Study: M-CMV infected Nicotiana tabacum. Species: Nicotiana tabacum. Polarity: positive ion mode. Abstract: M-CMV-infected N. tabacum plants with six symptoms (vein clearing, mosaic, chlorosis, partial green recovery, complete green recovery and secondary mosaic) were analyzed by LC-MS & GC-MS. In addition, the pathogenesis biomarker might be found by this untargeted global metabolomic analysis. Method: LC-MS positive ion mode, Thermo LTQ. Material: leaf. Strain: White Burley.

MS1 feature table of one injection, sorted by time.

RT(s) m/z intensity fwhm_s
195 210.1 8.5e4 2
196 266.1 5.1e5 2
196 271.2 1.1e5 2
196 172.2 7.8e4 3
197 520.3 9.5e4 2
198 236.1 1.7e6 2
198 241.1 1.5e5 2
198 159.1 1.2e5 2
198 644.3 1.3e5 2
198 649.5 6.7e4 2
200 321.1 1.6e5 2
201 688.4 9.0e4 2
201 704.2 9.9e4 2
203 473.5 7.7e4 2
204 321.2 1.2e5 2
207 151.1 9.9e5 2
207 150.2 7.8e4 2
208 197.1 1.9e5 2
208 192.1 1.1e5 2
209 96.0 3.8e5 22
210 482.2 1.8e5 2
210 487.5 1.6e5 2
211 389.4 5.9e5 2
211 390.4 3.6e5 2
211 388.5 9.0e4 2
211 326.2 8.3e4 2
213 218.3 1.1e6 2
216 204.1 1.1e6 2
216 446.1 8.0e4 3
216 517.3 6.5e4 3
216 198.0 1.9e7 2
216 181.2 5.7e6 2
216 203.1 3.7e6 2
216 182.2 1.6e6 2
216 180.2 1.4e6 2
216 383.1 3.7e5 2
216 202.2 3.4e5 2
216 384.0 1.7e5 2
216 136.1 1.4e5 4
216 378.8 1.3e5 2
216 233.0 8.9e4 2
216 382.4 8.2e4 3
216 179.2 2.7e5 2
217 197.1 1.8e6 2
217 262.3 6.6e5 2
217 135.1 4.8e5 4
217 377.7 2.5e5 2
217 151.1 1.4e5 5
217 376.4 9.4e4 2
217 611.1 6.7e4 2
217 612.1 6.5e4 3
217 487.4 7.1e4 3
218 841.4 1.0e5 2
218 700.3 8.4e4 2
220 322.3 1.3e5 2
221 519.2 7.9e4 2
222 823.3 1.1e5 3
225 522.4 2.1e5 2
225 523.4 1.6e5 2
225 371.1 1.1e5 2
225 393.4 7.6e4 2
226 95.5 9.3e4 6
226 285.1 7.2e4 2
227 839.3 1.7e5 2
229 280.2 1.6e5 2
229 316.0 1.3e5 2
229 321.2 9.2e4 2
230 150.0 8.0e5 2
230 151.1 1.9e5 2
230 182.0 1.0e5 3
230 167.0 9.0e4 2
230 299.0 7.6e4 2
230 172.1 6.9e4 2
231 180.0 2.6e5 3
232 254.1 1.4e5 2
233 239.3 7.8e4 2
233 96.0 3.8e5 5
235 457.2 1.1e5 3
235 194.1 2.1e5 2
236 171.2 1.3e5 2
236 228.1 9.3e4 2
237 95.6 1.1e5 9
238 206.1 3.6e5 2
238 211.1 1.2e5 2
240 301.3 2.1e5 2
240 324.3 1.6e5 2
240 302.2 1.0e5 2
240 319.0 8.8e4 2
240 300.3 8.7e4 2
240 325.3 8.7e4 2
240 626.2 8.1e4 2
240 625.2 7.6e4 2
240 195.1 1.3e5 2
241 190.1 1.5e5 3
241 172.2 1.3e5 3
241 227.1 1.1e5 3
241 222.0 7.8e4 3
243 246.1 9.8e4 2
244 823.3 4.1e5 2
244 845.5 1.5e5 2
244 822.6 6.6e4 3
245 404.4 1.4e5 3
247 181.1 3.6e5 4
247 821.2 3.9e5 2
247 95.7 1.5e5 6
247 843.4 9.0e4 2
247 838.0 7.0e4 3
247 244.1 6.8e4 2
250 278.3 5.0e6 2
250 591.2 7.1e4 2
250 548.2 1.8e5 2
251 209.1 1.2e5 2
251 553.4 7.1e4 2
252 96.1 3.8e5 10
252 348.2 8.4e4 2
253 342.2 2.7e5 2
253 407.3 8.5e4 2
254 212.0 1.2e6 2
254 195.2 1.7e5 2
254 194.2 7.2e4 2
257 450.3 1.0e6 2
257 455.4 6.3e5 2
257 246.3 3.7e5 2
257 954.6 1.1e5 2
259 290.4 1.1e5 2
259 318.1 1.6e5 2
261 359.3 1.1e5 2
261 488.3 7.7e4 2
262 357.4 7.6e4 2
263 372.1 8.2e4 2
266 358.4 9.8e4 2
267 807.4 2.1e6 2
267 829.6 6.4e5 2
267 851.5 6.9e4 3
269 954.6 1.5e5 2
271 96.1 4.8e5 14
271 363.4 8.0e4 2
271 305.2 6.5e4 2
271 347.4 6.4e4 2
271 854.4 6.6e4 2
272 372.4 1.2e5 2
273 403.3 1.3e5 2
273 374.3 9.5e4 2
274 470.2 2.4e6 2
274 475.3 7.9e5 2
274 926.7 1.5e5 2
274 453.4 1.0e5 2
274 95.5 1.0e5 10
275 394.3 3.1e5 2
275 399.4 1.4e5 2
276 288.1 1.3e5 2
276 293.3 1.3e5 2
277 805.4 2.6e5 2
277 227.1 2.2e6 2
277 209.2 9.1e5 2
277 208.1 6.3e5 2
277 210.2 2.7e5 2
277 232.2 9.8e4 2
278 226.1 7.7e6 2
278 231.2 3.4e5 2
278 433.6 1.7e5 2
278 207.2 1.1e5 2
278 490.2 8.6e5 2
278 495.3 1.7e5 2
278 390.2 8.6e4 2
279 389.2 6.7e4 2
280 502.2 2.6e5 2
280 507.5 1.7e5 2
280 697.6 1.5e5 2
280 692.4 1.4e5 2
280 331.1 2.3e5 2
280 332.2 1.2e5 2
280 315.3 9.8e4 2
280 336.4 8.0e4 2
281 314.3 2.1e5 2
281 268.3 7.3e4 2
284 93.0 7.1e4 97
285 507.4 3.6e5 2
285 502.1 2.7e5 2
286 805.4 7.5e5 2
286 95.9 2.7e5 4
286 827.5 1.9e5 2
286 804.8 1.1e5 2
287 274.4 1.5e6 2
287 318.4 3.9e5 2
288 288.4 9.5e4 5
289 96.7 1.3e6 139
289 214.3 7.0e4 2
289 527.5 6.9e4 3
290 346.2 3.2e6 2
290 351.4 8.7e5 2
290 680.1 1.6e5 1
290 158.2 1.5e5 2
290 230.4 1.4e5 2
290 311.2 1.2e5 2
290 213.1 1.1e5 2
290 293.2 1.1e5 2
290 678.4 9.1e4 3
290 701.5 9.0e4 3
290 227.3 6.4e4 2
